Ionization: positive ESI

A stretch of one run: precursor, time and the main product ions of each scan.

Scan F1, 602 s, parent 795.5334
309.272 8
409.254 5
423.799 4
431.278 4
703.986 4
789.876 4
793.043 5
793.098 4
793.559 11
795.535 100

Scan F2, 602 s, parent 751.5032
87.048 8
233.114 6
454.790 7
663.442 8
699.446 6
748.525 7
749.302 8
749.507 23
749.824 7
751.506 100

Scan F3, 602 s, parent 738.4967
309.280 7
383.997 7
417.268 8
435.227 8
685.435 8
706.171 7
735.328 7
735.504 14
736.003 11
738.499 100

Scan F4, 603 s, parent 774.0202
110.067 9
173.077 7
309.283 15
487.291 8
611.892 6
685.463 8
771.010 9
771.533 6
772.511 10
774.022 100

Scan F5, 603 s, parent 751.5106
87.054 6
237.151 5
309.275 8
335.230 4
662.427 6
685.449 4
706.149 4
748.022 4
749.034 7
751.506 100

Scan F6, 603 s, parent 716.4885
177.113 15
214.134 8
484.334 9
583.394 9
673.830 10
713.443 9
714.132 9
714.483 11
714.817 31
716.484 100

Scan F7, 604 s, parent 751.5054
87.051 11
390.276 4
395.023 4
551.329 5
624.011 5
695.975 4
748.538 7
749.013 7
749.439 4
751.509 100

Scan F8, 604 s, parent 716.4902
167.980 8
319.209 8
439.200 11
553.035 9
674.459 8
692.923 8
713.835 12
714.002 10
714.164 9
716.489 100

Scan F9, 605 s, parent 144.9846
121.965 100
123.964 6
131.960 31
144.981 37

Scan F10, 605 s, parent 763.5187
101.070 100
102.076 8
706.151 8
706.806 9
707.147 7
729.499 7
730.488 6
760.512 20
761.014 33
761.525 9

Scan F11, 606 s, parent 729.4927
685.435 100
686.439 64
687.443 11
688.449 3
706.149 3
725.828 3
726.159 2
727.482 2
729.496 24

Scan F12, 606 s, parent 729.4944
683.767 2
685.438 100
686.439 66
687.435 9
688.447 3
725.826 4
726.170 2
727.014 3
727.515 3
729.492 33

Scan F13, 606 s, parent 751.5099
86.097 6
353.876 4
539.856 4
602.418 4
699.449 5
703.298 4
709.877 4
748.992 4
749.511 7
751.510 100

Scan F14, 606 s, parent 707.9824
283.254 4
487.338 3
548.143 3
705.482 3
705.524 3
706.055 3
706.147 76
706.351 4
706.482 100
707.984 44

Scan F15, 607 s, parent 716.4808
117.090 7
133.088 12
283.267 8
285.868 8
309.289 10
503.987 8
573.403 8
646.402 7
714.502 14
716.485 100

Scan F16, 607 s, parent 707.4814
99.080 4
306.203 4
315.205 4
553.357 5
687.418 5
703.986 5
705.236 4
705.426 4
705.522 5
707.483 100

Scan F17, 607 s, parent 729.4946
309.278 12
685.435 100
686.441 73
687.444 8
725.812 10
726.161 12
726.486 9
727.021 6
727.474 6
729.494 88

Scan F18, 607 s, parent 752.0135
309.276 12
694.472 7
707.484 9
727.522 7
749.528 11
749.600 7
749.839 13
750.170 13
750.480 10
752.006 100

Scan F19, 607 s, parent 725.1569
217.133 4
495.269 4
607.384 5
608.387 4
663.459 5
685.435 100
686.443 29
687.445 10
694.479 7
725.153 25

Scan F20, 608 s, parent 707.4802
217.098 3
293.185 3
295.849 4
309.276 4
467.311 3
473.971 3
705.000 5
705.519 3
705.789 3
707.481 100

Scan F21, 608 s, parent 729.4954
309.280 10
685.437 91
686.439 34
687.441 19
706.484 11
725.489 7
725.829 12
726.169 16
726.495 8
729.497 100

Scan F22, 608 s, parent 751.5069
111.117 3
309.272 10
686.476 4
695.472 4
709.733 3
725.139 4
725.804 4
748.035 4
749.500 9
751.507 100

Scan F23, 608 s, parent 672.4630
207.020 11
264.262 16
309.287 12
502.156 11
614.969 11
618.426 12
669.952 13
670.204 14
670.459 17
672.459 100

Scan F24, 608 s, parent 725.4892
659.452 7
663.463 7
664.455 7
685.437 100
686.446 39
687.443 17
706.466 9
706.731 10
723.506 9
725.495 28

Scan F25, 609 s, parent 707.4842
273.189 6
305.869 5
467.316 4
655.940 4
672.460 5
705.001 5
705.514 4
705.822 7
705.972 7
707.483 100

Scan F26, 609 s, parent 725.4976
80.950 12
185.126 15
309.273 9
685.434 100
686.439 64
687.451 10
694.473 9
723.180 12
723.841 11
725.490 70

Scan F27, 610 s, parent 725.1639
525.330 8
685.349 10
685.437 100
686.438 60
687.442 9
694.482 8
721.507 12
723.499 12
723.571 9
725.160 86

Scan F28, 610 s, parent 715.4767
157.100 14
305.206 16
306.210 18
685.464 22
685.971 20
692.109 15
712.238 15
713.370 14
713.634 15
715.483 100

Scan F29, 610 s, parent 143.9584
121.965 100
131.962 35

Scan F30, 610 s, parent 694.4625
99.082 7
121.033 7
153.051 7
482.314 8
638.974 8
677.288 11
691.458 11
691.507 8
692.459 8
694.472 100

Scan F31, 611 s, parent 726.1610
663.473 18
685.432 100
686.431 42
687.441 13
687.471 13
709.736 12
718.488 15
723.956 17
724.497 18
726.168 53

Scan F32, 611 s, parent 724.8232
267.177 13
286.856 20
305.871 16
611.386 17
670.473 16
685.440 100
686.443 31
722.492 15
723.004 26
724.819 50

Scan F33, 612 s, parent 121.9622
95.061 6
121.965 100

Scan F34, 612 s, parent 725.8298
267.173 9
685.435 47
686.433 15
709.483 13
710.248 8
722.502 7
723.508 11
724.004 8
724.178 10
725.827 100

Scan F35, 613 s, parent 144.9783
121.965 100
123.961 4
131.961 35
144.981 34

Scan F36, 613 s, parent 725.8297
267.174 6
305.874 7
685.441 52
686.447 24
687.440 10
722.488 7
723.512 11
723.853 12
724.007 10
725.833 100

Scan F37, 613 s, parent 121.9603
110.938 100

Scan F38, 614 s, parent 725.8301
305.864 7
685.439 37
686.447 19
687.455 8
723.522 8
723.744 7
723.988 7
724.147 10
724.242 6
725.829 100

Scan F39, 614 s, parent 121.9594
121.965 100
122.080 6
122.097 5

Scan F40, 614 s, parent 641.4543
135.035 75
137.056 86
148.934 72
237.093 78
348.951 81
371.221 81
414.093 100
430.251 83
454.995 83
639.392 75

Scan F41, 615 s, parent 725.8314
99.080 4
273.186 11
663.451 7
685.434 29
686.450 8
722.456 5
722.500 5
723.373 5
723.509 10
725.832 100

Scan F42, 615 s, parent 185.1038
114.955 31
115.966 17
116.952 27
116.968 24
143.956 49
148.958 18
160.951 15
161.968 100
162.992 14
179.979 12

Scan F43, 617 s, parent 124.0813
83.047 1
83.061 2
84.045 2
124.085 100

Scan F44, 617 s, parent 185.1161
114.955 31
115.961 10
116.972 11
132.964 15
143.957 24
148.963 14
161.968 39
163.970 10
181.968 12
185.115 100

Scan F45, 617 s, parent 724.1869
117.091 24
267.182 30
287.183 21
620.928 21
685.427 100
685.472 38
686.436 33
709.971 25
721.004 25
721.491 39

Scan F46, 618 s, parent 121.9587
94.061 100

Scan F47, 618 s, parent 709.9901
321.101 11
706.460 11
706.729 16
706.830 13
706.982 19
707.368 15
707.474 34
707.997 41
708.473 10
709.985 100

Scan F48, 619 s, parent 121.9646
84.054 6
121.964 100

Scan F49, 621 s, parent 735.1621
437.784 33
551.040 22
643.439 22
704.011 29
731.489 35
732.023 22
732.540 40
732.694 28
733.526 26
735.162 100

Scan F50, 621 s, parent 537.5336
281.293 27
282.277 100
283.280 16
284.288 8
299.307 18
300.311 12
313.096 8
405.029 8
535.280 9
537.539 89

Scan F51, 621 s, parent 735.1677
117.085 10
286.861 11
367.169 14
426.380 10
438.283 12
700.462 11
732.736 12
733.289 11
733.530 23
735.168 100

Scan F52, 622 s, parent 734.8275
115.076 18
200.124 24
224.102 15
233.172 15
671.471 15
732.239 22
732.411 19
732.662 15
733.248 17
734.828 100

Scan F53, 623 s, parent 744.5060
117.090 25
213.118 15
239.061 20
400.945 16
725.498 31
725.837 20
741.995 17
742.247 17
743.003 41
744.507 100

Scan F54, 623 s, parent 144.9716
121.965 100
123.963 4
131.960 34
133.960 2

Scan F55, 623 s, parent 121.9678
80.945 7
90.937 7
103.955 5
121.966 100

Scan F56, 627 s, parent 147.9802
123.963 100
124.963 3
133.959 32
147.981 5

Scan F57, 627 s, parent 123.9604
83.059 25
107.059 27
115.962 12
121.955 12
123.962 100

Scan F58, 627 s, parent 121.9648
98.008 2
103.958 3
116.972 2
121.964 100

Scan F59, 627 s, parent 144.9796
121.965 100
123.964 3
131.960 34
133.960 2
144.981 33

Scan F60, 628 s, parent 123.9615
82.066 14
83.058 17
84.054 11
96.082 11
107.060 14
123.962 100

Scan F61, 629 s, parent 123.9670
83.061 100
97.076 86
116.972 67

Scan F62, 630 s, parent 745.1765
123.081 5
197.112 5
271.151 6
360.770 5
369.137 6
740.188 5
743.192 6
743.269 10
743.524 10
745.178 100
